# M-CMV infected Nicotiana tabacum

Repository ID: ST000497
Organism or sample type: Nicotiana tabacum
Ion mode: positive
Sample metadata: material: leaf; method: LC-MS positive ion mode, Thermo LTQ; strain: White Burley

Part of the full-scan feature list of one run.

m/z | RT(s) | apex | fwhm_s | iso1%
811.0 | 331 | 1.3e4 | 4 | -
362.2 | 331 | 1.2e4 | 5 | -
734.9 | 331 | 1.2e4 | 5 | -
433.5 | 331 | 1.2e4 | 3 | -
980.8 | 331 | 1.1e4 | 7 | -
989.1 | 331 | 1.1e4 | 5 | -
736.2 | 331 | 1.0e4 | 3 | -
728.6 | 332 | 5.0e4 | 4 | -
307.3 | 332 | 3.7e4 | 2 | -
672.4 | 332 | 3.2e4 | 2 | 56
635.9 | 332 | 2.5e4 | 2 | -
590.5 | 332 | 2.3e4 | 3 | -
928.2 | 332 | 2.2e4 | 5 | -
425.8 | 332 | 2.1e4 | 3 | -
546.6 | 332 | 2.0e4 | 3 | 55
791.9 | 332 | 1.6e4 | 6 | -
877.8 | 332 | 1.5e4 | 5 | -
502.6 | 332 | 1.4e4 | 2 | -
794.6 | 332 | 1.2e4 | 14 | 61
376.5 | 332 | 1.8e4 | 5 | -
973.0 | 332 | 1.8e4 | 4 | -
419.5 | 332 | 1.6e4 | 4 | -
730.7 | 332 | 1.6e4 | 9 | -
283.4 | 332 | 1.5e4 | 6 | -
916.7 | 332 | 1.4e4 | 5 | -
336.5 | 333 | 2.6e4 | 4 | -
172.2 | 333 | 1.3e4 | 2 | -
352.4 | 334 | 5.0e4 | 2 | -
728.3 | 334 | 4.0e4 | 6 | -
716.7 | 334 | 2.2e4 | 8 | -
810.5 | 334 | 1.5e4 | 2 | -
228.3 | 334 | 1.1e4 | 5 | -
370.3 | 334 | 6.1e4 | 2 | -
375.5 | 334 | 4.4e4 | 2 | -
904.8 | 334 | 3.3e4 | 4 | 87
374.5 | 334 | 2.4e4 | 2 | -
570.7 | 334 | 1.3e4 | 2 | -
900.7 | 334 | 1.2e4 | 8 | -
341.5 | 334 | 1.3e4 | 3 | -
344.3 | 334 | 1.2e4 | 2 | -
964.0 | 334 | 1.1e4 | 4 | -
980.7 | 334 | 1.0e4 | 3 | -
906.6 | 335 | 3.4e4 | 4 | -
393.4 | 335 | 3.1e4 | 2 | -
836.8 | 335 | 2.8e4 | 4 | -
295.3 | 335 | 2.1e4 | 3 | -
932.9 | 335 | 1.8e4 | 10 | -
285.3 | 335 | 1.7e4 | 2 | -
876.8 | 335 | 1.6e4 | 14 | -
600.6 | 335 | 1.5e4 | 9 | -
239.3 | 335 | 1.4e4 | 6 | -
602.7 | 335 | 1.3e4 | 2 | -
584.7 | 335 | 1.2e4 | 6 | -
940.1 | 335 | 1.1e4 | 3 | -
719.9 | 335 | 1.3e4 | 3 | -
796.6 | 335 | 1.1e4 | 7 | -
801.8 | 336 | 2.9e4 | 6 | 52
721.1 | 336 | 1.2e4 | 4 | -
776.6 | 336 | 1.0e4 | 2 | -
759.2 | 336 | 5.8e4 | 3 | -
760.3 | 336 | 4.7e4 | 4 | -
880.0 | 336 | 3.5e4 | 5 | -
606.5 | 336 | 3.3e4 | 3 | 54
843.8 | 336 | 2.4e4 | 4 | -
494.1 | 336 | 2.4e4 | 2 | -
905.1 | 336 | 2.3e4 | 3 | -
877.9 | 336 | 1.7e4 | 4 | -
670.7 | 336 | 1.3e4 | 3 | -
644.6 | 336 | 1.2e4 | 5 | -
931.8 | 337 | 4.0e4 | 5 | -
337.4 | 337 | 3.8e4 | 2 | 25
844.7 | 337 | 3.2e4 | 4 | -
315.4 | 337 | 2.5e4 | 2 | -
611.6 | 337 | 2.4e4 | 4 | -
717.7 | 337 | 2.3e4 | 3 | 63
861.9 | 337 | 2.0e4 | 3 | -
834.8 | 337 | 1.8e4 | 5 | 78
95.4 | 337 | 1.7e4 | 5 | -
940.7 | 337 | 1.6e4 | 3 | -
583.9 | 337 | 1.5e4 | 2 | -
793.9 | 337 | 1.3e4 | 2 | -
809.7 | 337 | 1.2e4 | 6 | -
858.5 | 337 | 1.1e4 | 5 | -
523.7 | 337 | 1.0e4 | 4 | -
492.8 | 337 | 1.0e4 | 3 | -
90.9 | 337 | 5.3e4 | 2 | -
799.7 | 337 | 4.8e4 | 2 | -
808.7 | 337 | 4.3e4 | 3 | 63
798.6 | 337 | 4.0e4 | 4 | -
864.9 | 337 | 3.6e4 | 2 | -
863.8 | 337 | 3.5e4 | 2 | -
974.9 | 337 | 3.5e4 | 2 | -
628.0 | 337 | 3.4e4 | 2 | 38
831.9 | 337 | 3.3e4 | 2 | 43
291.2 | 337 | 3.1e4 | 2 | -
852.8 | 337 | 2.4e4 | 2 | 68
985.2 | 337 | 2.3e4 | 4 | -
351.5 | 337 | 2.2e4 | 2 | -
882.8 | 337 | 2.1e4 | 6 | -
122.9 | 337 | 2.0e4 | 3 | -
920.1 | 337 | 2.0e4 | 3 | -
948.0 | 337 | 1.7e4 | 4 | 68
794.9 | 337 | 1.7e4 | 3 | -
705.9 | 337 | 1.6e4 | 5 | -
856.0 | 337 | 1.5e4 | 5 | -
630.1 | 337 | 1.5e4 | 2 | -
929.2 | 337 | 1.4e4 | 2 | -
734.9 | 337 | 1.3e4 | 4 | -
861.0 | 337 | 1.3e4 | 6 | -
762.6 | 337 | 1.1e4 | 4 | -
512.5 | 337 | 1.1e4 | 2 | -
599.3 | 337 | 1.1e4 | 2 | -
722.8 | 337 | 4.0e4 | 5 | -
313.4 | 337 | 2.9e4 | 2 | 29
894.7 | 337 | 2.9e4 | 3 | 53
789.9 | 337 | 2.7e4 | 3 | 52
977.7 | 337 | 2.6e4 | 3 | -
881.1 | 337 | 2.4e4 | 4 | -
468.5 | 337 | 2.3e4 | 1 | -
104.1 | 337 | 2.2e4 | 2 | -
612.6 | 337 | 2.1e4 | 3 | -
850.1 | 337 | 2.0e4 | 3 | 70
605.9 | 337 | 2.0e4 | 3 | -
933.9 | 337 | 1.8e4 | 4 | -
935.8 | 337 | 1.7e4 | 5 | -
919.7 | 337 | 1.6e4 | 6 | -
925.8 | 337 | 1.5e4 | 5 | -
930.6 | 337 | 1.5e4 | 4 | -
331.6 | 337 | 1.5e4 | 8 | -
988.0 | 337 | 1.4e4 | 3 | -
825.0 | 337 | 1.3e4 | 5 | -
733.8 | 337 | 1.3e4 | 4 | -
685.4 | 337 | 1.3e4 | 3 | -
595.7 | 337 | 1.2e4 | 3 | 53
950.8 | 337 | 1.1e4 | 8 | -
996.9 | 337 | 1.0e4 | 3 | -
991.8 | 338 | 4.5e4 | 3 | 65
292.3 | 338 | 4.4e4 | 2 | -
454.5 | 338 | 3.5e4 | 1 | 30
380.4 | 338 | 3.0e4 | 2 | -
586.2 | 338 | 2.9e4 | 3 | -
371.6 | 338 | 2.7e4 | 2 | -
336.5 | 338 | 2.7e4 | 2 | -
986.4 | 338 | 2.5e4 | 3 | -
476.4 | 338 | 2.4e4 | 1 | -
808.9 | 338 | 2.1e4 | 3 | -
424.5 | 338 | 1.6e4 | 2 | 37
295.0 | 338 | 1.5e4 | 2 | -
830.8 | 338 | 1.5e4 | 4 | -
859.8 | 338 | 1.4e4 | 5 | -
429.6 | 338 | 1.4e4 | 3 | -
308.3 | 338 | 1.3e4 | 3 | -
354.7 | 338 | 1.3e4 | 2 | -
982.7 | 338 | 1.1e4 | 3 | -
974.2 | 338 | 1.0e4 | 4 | -
330.4 | 338 | 2.1e4 | 6 | -
952.6 | 338 | 1.1e4 | 5 | -
443.6 | 339 | 2.6e4 | 4 | -
726.6 | 339 | 2.2e4 | 7 | 65
990.9 | 339 | 1.2e4 | 5 | -
786.8 | 339 | 3.7e4 | 7 | -
743.7 | 339 | 2.7e4 | 3 | 59
449.6 | 339 | 2.1e4 | 3 | -
731.8 | 339 | 2.1e4 | 2 | 59
775.5 | 339 | 1.2e4 | 2 | -
613.7 | 340 | 4.9e4 | 3 | 49
135.1 | 340 | 1.4e4 | 3 | -
890.8 | 340 | 1.3e4 | 14 | -
334.2 | 340 | 2.9e4 | 3 | -
428.4 | 340 | 1.5e4 | 6 | -
538.3 | 340 | 5.8e4 | 3 | -
339.4 | 340 | 3.0e4 | 2 | -
272.4 | 340 | 2.1e4 | 5 | -
427.6 | 340 | 1.9e4 | 3 | -
335.4 | 340 | 1.7e4 | 2 | -
540.2 | 340 | 1.7e4 | 3 | 42
450.5 | 340 | 1.4e4 | 2 | -
286.4 | 340 | 1.1e4 | 7 | -
184.2 | 340 | 1.1e4 | 23 | -
696.0 | 340 | 1.1e4 | 4 | -
946.8 | 340 | 1.0e4 | 5 | -
976.7 | 341 | 1.2e4 | 6 | -
417.4 | 341 | 2.8e4 | 2 | -
877.0 | 341 | 1.7e4 | 4 | -
323.4 | 341 | 1.6e4 | 4 | -
866.7 | 341 | 1.6e4 | 4 | -
350.5 | 341 | 1.4e4 | 5 | -
394.4 | 341 | 1.3e4 | 10 | -
796.0 | 341 | 1.3e4 | 6 | -
271.3 | 342 | 5.9e4 | 6 | -
797.8 | 342 | 5.5e4 | 3 | -
792.7 | 342 | 1.8e4 | 3 | 75
195.2 | 342 | 1.1e4 | 8 | -
584.4 | 342 | 1.0e4 | 4 | -
846.3 | 342 | 1.0e4 | 3 | -
785.8 | 342 | 5.1e4 | 3 | -
300.6 | 342 | 3.4e4 | 3 | -
950.5 | 342 | 2.0e4 | 3 | -
376.4 | 342 | 1.9e4 | 3 | -
381.3 | 342 | 1.6e4 | 3 | 33
233.3 | 342 | 1.6e4 | 3 | -
322.4 | 342 | 1.5e4 | 3 | -
654.7 | 343 | 2.6e4 | 8 | -
865.5 | 343 | 2.3e4 | 2 | -
655.7 | 343 | 1.9e4 | 4 | -
817.9 | 343 | 1.9e4 | 8 | -
676.9 | 343 | 1.8e4 | 5 | 52
925.7 | 343 | 1.4e4 | 7 | -
929.0 | 343 | 1.3e4 | 4 | -
893.8 | 343 | 5.6e4 | 5 | -
824.6 | 343 | 3.4e4 | 2 | 57
761.9 | 343 | 3.1e4 | 5 | 50
911.8 | 343 | 2.9e4 | 7 | -
967.7 | 343 | 2.4e4 | 2 | -
806.9 | 343 | 2.3e4 | 3 | -
600.5 | 343 | 2.2e4 | 3 | -
838.8 | 343 | 2.0e4 | 6 | -
862.9 | 343 | 1.8e4 | 5 | -
836.7 | 343 | 1.7e4 | 4 | -
287.2 | 343 | 1.7e4 | 3 | -
892.3 | 343 | 1.5e4 | 3 | -
598.9 | 343 | 1.2e4 | 3 | -
310.7 | 343 | 1.1e4 | 3 | -
759.8 | 343 | 3.6e4 | 7 | -
427.5 | 343 | 3.2e4 | 2 | -
835.3 | 343 | 2.2e4 | 3 | 72
617.8 | 343 | 2.2e4 | 7 | -
929.6 | 343 | 2.2e4 | 3 | -
533.4 | 343 | 2.0e4 | 5 | -
565.8 | 343 | 2.0e4 | 2 | -
840.0 | 343 | 1.8e4 | 6 | -
845.2 | 343 | 1.7e4 | 7 | -
861.9 | 343 | 1.5e4 | 5 | -
953.5 | 343 | 1.4e4 | 5 | -
608.8 | 343 | 1.4e4 | 2 | -
896.7 | 343 | 1.3e4 | 8 | -
640.5 | 343 | 1.1e4 | 4 | -
832.2 | 344 | 5.5e4 | 6 | 46
833.2 | 344 | 4.2e4 | 4 | -
906.5 | 344 | 3.7e4 | 3 | -
702.6 | 344 | 3.7e4 | 7 | 65
357.4 | 344 | 3.4e4 | 2 | -
317.4 | 344 | 2.9e4 | 2 | -
982.0 | 344 | 2.3e4 | 3 | 68
288.5 | 344 | 2.1e4 | 4 | -
570.2 | 344 | 1.7e4 | 2 | -
690.8 | 344 | 1.3e4 | 5 | 69
793.8 | 344 | 1.3e4 | 7 | -
566.8 | 344 | 1.2e4 | 5 | -
447.5 | 344 | 1.2e4 | 2 | -
187.2 | 344 | 1.1e4 | 9 | -
611.5 | 344 | 1.1e4 | 4 | -
881.0 | 344 | 4.6e4 | 2 | 85
448.2 | 344 | 1.6e4 | 3 | -
920.8 | 344 | 1.1e4 | 7 | 89
975.8 | 345 | 5.8e4 | 3 | 50
745.7 | 345 | 2.5e4 | 6 | -
912.8 | 345 | 1.8e4 | 9 | -
95.4 | 345 | 1.3e4 | 3 | -
669.7 | 345 | 1.2e4 | 11 | -
756.6 | 345 | 4.4e4 | 7 | 67
834.3 | 345 | 3.7e4 | 4 | -
827.7 | 345 | 3.5e4 | 7 | 57
946.8 | 345 | 2.0e4 | 4 | -
822.7 | 345 | 1.9e4 | 5 | 79
913.8 | 345 | 1.9e4 | 5 | -
846.7 | 345 | 1.6e4 | 6 | 86
994.7 | 345 | 1.4e4 | 4 | -
618.7 | 345 | 1.3e4 | 5 | -
984.6 | 345 | 1.3e4 | 6 | -
812.5 | 345 | 1.0e4 | 2 | -
612.5 | 346 | 4.1e4 | 7 | -
633.6 | 346 | 3.1e4 | 3 | -
760.9 | 346 | 2.8e4 | 5 | -
611.8 | 346 | 2.5e4 | 3 | -
299.4 | 346 | 1.5e4 | 9 | -
693.8 | 346 | 1.5e4 | 5 | -
663.8 | 346 | 1.3e4 | 5 | -
563.6 | 346 | 1.2e4 | 2 | -
708.9 | 346 | 1.1e4 | 5 | -
859.1 | 346 | 1.1e4 | 6 | -
643.2 | 346 | 1.0e4 | 3 | -
750.9 | 346 | 5.1e4 | 2 | -
551.5 | 346 | 3.1e4 | 3 | 38
882.8 | 346 | 2.9e4 | 8 | 53
86.3 | 346 | 2.6e4 | 3 | -
679.1 | 346 | 2.3e4 | 5 | -
636.5 | 346 | 2.3e4 | 7 | -
732.2 | 346 | 2.0e4 | 2 | -
770.9 | 346 | 1.9e4 | 2 | -
568.6 | 346 | 1.6e4 | 1 | -
875.8 | 346 | 1.6e4 | 7 | -
905.5 | 346 | 1.6e4 | 5 | -
926.8 | 346 | 1.6e4 | 8 | 74
945.6 | 346 | 1.5e4 | 3 | -
425.6 | 346 | 1.4e4 | 6 | -
732.7 | 346 | 1.4e4 | 3 | -
490.2 | 346 | 1.4e4 | 2 | -
742.5 | 346 | 1.2e4 | 4 | -
856.8 | 346 | 1.2e4 | 7 | -
851.3 | 346 | 1.0e4 | 3 | -
680.1 | 346 | 3.2e4 | 2 | -
369.4 | 346 | 2.8e4 | 4 | -
489.1 | 346 | 2.3e4 | 4 | -
668.7 | 346 | 2.0e4 | 5 | -
749.8 | 346 | 1.8e4 | 2 | -
962.4 | 346 | 1.7e4 | 2 | -
953.9 | 346 | 1.7e4 | 8 | -
794.7 | 346 | 1.6e4 | 4 | -
795.6 | 346 | 1.6e4 | 4 | -
863.8 | 346 | 1.5e4 | 6 | -
740.5 | 346 | 1.5e4 | 4 | 48
948.0 | 346 | 1.4e4 | 5 | 76
840.9 | 346 | 1.4e4 | 6 | -
691.8 | 346 | 1.4e4 | 2 | -
998.9 | 346 | 1.3e4 | 4 | -
956.6 | 346 | 1.3e4 | 4 | -
657.9 | 346 | 1.3e4 | 8 | -
399.5 | 346 | 1.2e4 | 3 | -
689.5 | 346 | 1.2e4 | 5 | -
417.4 | 346 | 1.2e4 | 4 | -
614.5 | 346 | 1.2e4 | 7 | -
731.6 | 346 | 1.1e4 | 3 | -
979.9 | 347 | 4.8e4 | 4 | 52
631.0 | 347 | 4.5e4 | 2 | 25
754.0 | 347 | 2.3e4 | 8 | -
743.1 | 347 | 2.1e4 | 3 | -
762.9 | 347 | 2.1e4 | 5 | -
947.6 | 347 | 2.0e4 | 4 | -
699.0 | 347 | 2.0e4 | 7 | -
949.9 | 347 | 1.6e4 | 6 | -
719.7 | 347 | 1.3e4 | 3 | -
892.6 | 347 | 1.2e4 | 5 | -
776.4 | 347 | 1.2e4 | 3 | -
809.6 | 347 | 1.1e4 | 7 | -
476.5 | 347 | 1.1e4 | 9 | -
569.7 | 347 | 1.1e4 | 4 | 56
895.8 | 347 | 2.3e4 | 9 | -
976.6 | 347 | 1.7e4 | 6 | -
626.5 | 347 | 1.3e4 | 6 | -
605.8 | 347 | 1.2e4 | 4 | -
733.8 | 347 | 1.1e4 | 4 | -
601.6 | 348 | 4.6e4 | 2 | -
600.5 | 348 | 2.4e4 | 3 | -
952.9 | 348 | 2.3e4 | 2 | -
862.8 | 348 | 1.8e4 | 14 | -
206.2 | 348 | 1.4e4 | 9 | -
761.1 | 348 | 1.3e4 | 3 | -
768.7 | 348 | 1.3e4 | 5 | -
858.7 | 348 | 1.1e4 | 5 | -
819.2 | 348 | 1.0e4 | 6 | -
973.8 | 348 | 4.8e4 | 3 | 62
629.7 | 348 | 1.8e4 | 6 | -
968.3 | 348 | 1.7e4 | 5 | -
917.8 | 348 | 2.2e4 | 9 | -
624.6 | 348 | 2.1e4 | 5 | 59
929.0 | 348 | 1.2e4 | 5 | -
899.9 | 348 | 1.2e4 | 4 | -
929.6 | 348 | 1.0e4 | 3 | -
848.9 | 349 | 2.9e4 | 12 | 83
820.9 | 349 | 2.2e4 | 11 | -
997.7 | 349 | 2.0e4 | 6 | 38
584.6 | 349 | 1.9e4 | 4 | -
748.7 | 349 | 1.7e4 | 6 | -
597.8 | 349 | 1.6e4 | 2 | -
340.6 | 349 | 1.6e4 | 3 | -
892.1 | 349 | 1.2e4 | 3 | 87
546.6 | 349 | 2.7e4 | 2 | -
984.1 | 349 | 1.6e4 | 4 | -
186.2 | 349 | 1.4e4 | 12 | -
826.6 | 350 | 3.2e4 | 8 | -
871.1 | 350 | 2.9e4 | 5 | -
770.7 | 350 | 2.9e4 | 5 | -
902.8 | 350 | 2.8e4 | 18 | -
656.8 | 350 | 2.5e4 | 4 | -
548.4 | 350 | 2.4e4 | 2 | -
938.6 | 350 | 2.3e4 | 5 | -
547.7 | 350 | 2.2e4 | 3 | -
867.0 | 350 | 2.0e4 | 9 | -
825.8 | 350 | 1.7e4 | 7 | -
549.4 | 350 | 1.6e4 | 2 | -
504.5 | 350 | 1.4e4 | 5 | -
734.6 | 350 | 1.4e4 | 2 | 59
830.8 | 350 | 1.3e4 | 4 | -
288.3 | 350 | 1.3e4 | 13 | -
776.7 | 350 | 1.1e4 | 3 | -
624.2 | 350 | 2.3e4 | 3 | -
930.6 | 350 | 2.3e4 | 6 | -
918.8 | 350 | 2.1e4 | 14 | -
834.7 | 350 | 1.3e4 | 8 | -
295.3 | 350 | 1.3e4 | 6 | -
284.4 | 350 | 1.2e4 | 2 | -
852.0 | 350 | 1.1e4 | 6 | -
961.0 | 350 | 1.0e4 | 4 | -
906.0 | 351 | 2.7e4 | 6 | -
844.5 | 351 | 1.9e4 | 8 | -
684.6 | 351 | 1.8e4 | 5 | -
940.6 | 351 | 1.2e4 | 3 | -
937.7 | 351 | 4.4e4 | 4 | -
244.3 | 351 | 2.9e4 | 3 | 22
